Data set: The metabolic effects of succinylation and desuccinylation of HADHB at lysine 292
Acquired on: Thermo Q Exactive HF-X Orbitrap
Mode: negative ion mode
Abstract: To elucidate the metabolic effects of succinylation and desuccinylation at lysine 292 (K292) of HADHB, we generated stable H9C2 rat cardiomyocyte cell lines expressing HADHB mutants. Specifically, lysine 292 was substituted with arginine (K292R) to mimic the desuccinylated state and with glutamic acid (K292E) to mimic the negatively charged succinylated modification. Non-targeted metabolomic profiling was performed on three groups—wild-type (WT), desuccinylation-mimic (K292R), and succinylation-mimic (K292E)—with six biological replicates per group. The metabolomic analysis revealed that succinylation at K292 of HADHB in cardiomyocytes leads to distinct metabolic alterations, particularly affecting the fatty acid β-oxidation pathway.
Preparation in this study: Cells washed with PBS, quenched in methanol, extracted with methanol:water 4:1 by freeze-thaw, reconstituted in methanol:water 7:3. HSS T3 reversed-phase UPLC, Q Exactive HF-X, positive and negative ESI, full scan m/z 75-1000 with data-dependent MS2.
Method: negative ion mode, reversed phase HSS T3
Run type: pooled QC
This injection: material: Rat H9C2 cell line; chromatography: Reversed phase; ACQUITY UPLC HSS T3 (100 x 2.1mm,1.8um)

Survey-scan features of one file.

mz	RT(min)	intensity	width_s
180.0294	4.78	2.4e6	5
146.0235	4.78	5.0e5	9
207.1033	4.78	4.8e5	6
111.0438	4.78	4.7e5	13
187.1334	4.79	3.9e6	4
115.0581	4.79	6.2e5	14
202.0711	4.79	5.1e5	4
279.1239	4.80	1.5e6	8
197.0808	4.80	6.6e5	10
153.0909	4.80	6.4e5	19
301.0047	4.80	4.7e5	6
492.1246	4.81	2.3e6	4
340.1219	4.81	2.1e6	13
163.0749	4.81	1.5e6	7
151.0247	4.81	1.1e6	98
301.0231	4.81	6.9e5	3
236.0949	4.81	6.5e5	12
201.9564	4.81	6.0e5	8
342.1475	4.81	5.8e5	8
272.1865	4.81	5.6e5	5
364.9816	4.81	5.2e5	6
285.0336	4.83	3.1e6	4
232.9745	4.83	2.2e6	83
301.2010	4.83	6.3e5	7
256.2351	4.84	3.5e6	314
223.0826	4.84	1.1e6	4
259.1127	4.84	1.0e6	5
260.1046	4.84	8.2e5	13
289.0087	4.84	6.8e5	28
155.1066	4.84	4.8e5	14
241.0374	4.85	3.6e6	5
287.1390	4.85	2.6e6	4
301.0585	4.85	9.0e5	4
259.1546	4.85	6.9e5	4
299.1853	4.85	6.5e5	18
194.9545	4.85	4.4e5	8
186.1658	4.86	1.7e6	5
207.1414	4.86	1.0e6	5
302.1065	4.86	9.5e5	5
284.1325	4.86	9.2e5	5
193.0892	4.86	8.2e5	10
157.0497	4.86	8.0e5	58
146.9648	4.86	7.6e5	30
229.0495	4.86	6.0e5	8
273.4740	4.86	5.6e5	25
124.1319	4.88	5.2e6	5
193.0983	4.88	2.1e6	13
142.0192	4.88	2.1e6	93
144.0653	4.88	9.9e5	66
351.1114	4.88	8.9e5	13
97.0284	4.88	8.5e5	14
127.0502	4.88	8.2e5	67
434.1299	4.88	7.6e5	70
144.0290	4.88	6.5e5	58
272.0883	4.88	6.1e5	22
109.0284	4.88	5.2e5	30
155.0336	4.88	4.6e5	24
92.9268	4.89	3.6e6	48
154.0912	4.89	1.7e6	5
361.0409	4.89	1.1e6	16
299.0941	4.89	8.4e5	13
130.0580	4.89	5.8e5	73
176.0916	4.89	5.7e5	71
305.0221	4.89	5.5e5	17
255.0691	4.89	5.5e5	4
278.1426	4.90	1.7e6	3
207.0677	4.90	6.0e5	16
269.1753	4.90	5.8e5	12
169.0497	4.90	5.2e5	32
283.4536	4.90	4.9e5	10
89.0427	4.90	4.4e5	13
213.1123	4.91	2.9e6	7
166.0134	4.91	2.1e6	7
297.2422	4.91	9.8e5	37
189.1124	4.91	6.5e5	6
514.1677	4.91	5.7e5	11
147.0436	4.93	4.1e6	4
246.1698	4.93	2.8e6	4
230.1220	4.93	1.2e6	5
197.0798	4.93	1.1e6	6
274.2015	4.93	9.9e5	3
394.1308	4.93	7.6e5	3
160.0601	4.93	5.9e5	34
556.2299	4.94	4.1e6	4
163.0916	4.94	1.1e6	18
125.0594	4.94	6.6e5	16
355.1696	4.94	5.3e5	7
169.1221	4.94	5.3e5	7
242.0789	4.94	4.9e5	51
108.0443	4.94	4.5e5	35
308.1630	4.95	6.9e5	4
260.9753	4.95	5.9e5	20
339.1437	4.95	4.9e5	5
217.0022	4.96	3.9e6	101
283.1366	4.96	2.1e6	4
370.1675	4.96	1.7e6	4
223.0181	4.96	1.0e6	28
158.1257	4.96	6.2e5	55
201.0762	4.96	4.8e5	17
178.0862	4.98	1.2e6	4
